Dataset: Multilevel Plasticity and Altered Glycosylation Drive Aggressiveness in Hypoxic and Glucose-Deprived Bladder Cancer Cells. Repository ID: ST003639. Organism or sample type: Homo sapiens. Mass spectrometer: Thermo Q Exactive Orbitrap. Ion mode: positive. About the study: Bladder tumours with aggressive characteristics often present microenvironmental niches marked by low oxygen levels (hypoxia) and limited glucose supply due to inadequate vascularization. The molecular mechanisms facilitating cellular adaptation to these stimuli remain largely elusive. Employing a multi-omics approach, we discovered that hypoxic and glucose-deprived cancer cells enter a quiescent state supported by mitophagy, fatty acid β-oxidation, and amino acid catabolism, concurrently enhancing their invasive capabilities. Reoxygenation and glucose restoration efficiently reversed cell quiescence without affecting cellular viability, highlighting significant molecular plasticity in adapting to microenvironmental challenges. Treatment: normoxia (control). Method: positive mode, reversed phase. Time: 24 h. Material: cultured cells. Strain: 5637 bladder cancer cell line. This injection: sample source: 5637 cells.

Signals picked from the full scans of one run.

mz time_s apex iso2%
195.065 672 5.8e4 -
451.413 672 5.5e4 -
177.102 672 5.1e4 -
534.533 674 8.7e4 -
172.153 674 8.1e4 -
171.099 674 4.6e4 -
512.476 674 4.3e4 -
512.494 675 1.1e5 -
466.411 675 7.4e4 -
613.535 675 6.7e4 -
482.472 676 2.3e5 -
531.513 676 1.4e5 -
109.076 676 1.4e5 -
507.458 676 1.1e5 -
623.520 676 1.0e5 -
529.443 676 9.2e4 -
685.594 676 6.5e4 -
577.537 676 5.1e4 -
582.478 678 1.7e5 -
544.515 678 5.9e4 -
280.263 678 5.0e4 -
130.199 678 4.8e4 -
136.006 679 2.3e5 -
130.123 679 1.1e5 -
458.378 679 5.7e4 -
135.013 679 5.2e4 -
576.570 680 6.5e4 -
143.106 680 5.1e4 -
125.060 680 4.8e4 -
134.060 680 4.6e4 -
763.593 682 6.3e4 -
151.112 682 6.0e4 -
553.443 682 5.5e4 -
75.101 682 5.2e4 -
186.222 682 5.1e4 -
544.488 682 4.9e4 -
766.571 683 2.3e5 -
533.529 683 2.0e5 -
566.498 683 7.8e4 -
240.180 683 7.1e4 -
